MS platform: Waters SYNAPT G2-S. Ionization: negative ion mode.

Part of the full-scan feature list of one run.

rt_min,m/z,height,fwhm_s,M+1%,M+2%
9.43,735.332,1.5e3,16,-,-
9.43,699.334,1.5e3,39,-,-
9.43,907.468,1.2e3,11,-,-
9.43,890.461,8.2e2,26,-,-
9.43,794.531,7.5e2,27,-,-
9.43,798.409,7.2e2,14,-,-
9.43,933.442,7.1e2,31,-,-
9.45,757.376,3.3e3,28,39,-
9.45,837.401,2.9e3,23,49,-
9.45,703.355,2.3e3,19,-,-
9.45,459.230,1.2e3,6,-,-
9.45,758.378,1.1e3,26,-,-
9.45,544.264,9.0e2,6,-,-
9.45,874.467,6.9e2,13,-,-
9.45,548.407,6.1e2,18,-,-
9.47,467.277,3.2e3,10,-,-
9.47,281.212,2.8e3,4,-,-
9.47,853.305,2.1e3,15,52,-
9.47,376.252,1.1e3,7,-,-
9.47,435.251,1.0e3,4,-,-
9.47,893.297,9.3e2,11,-,-
9.47,349.203,7.7e2,6,-,-
9.47,927.460,6.8e2,12,-,-
9.47,801.544,5.6e2,8,-,-
9.48,656.318,2.0e3,7,-,-
9.48,841.434,1.8e3,29,-,-
9.48,791.357,1.6e3,20,-,-
9.48,794.408,1.5e3,5,-,-
9.48,602.214,1.3e3,7,-,-
9.48,738.387,9.3e2,10,-,-
9.48,851.423,8.8e2,12,-,-
9.48,399.187,6.7e2,18,-,-
9.48,984.460,6.1e2,9,-,-
9.50,767.358,2.0e3,24,-,-
9.50,463.288,1.3e3,31,-,-
9.50,783.264,9.2e2,14,-,-
9.50,862.429,9.0e2,9,-,-
9.50,885.454,7.9e2,8,-,-
9.50,878.586,7.0e2,24,-,-
9.52,503.294,1.9e3,10,-,-
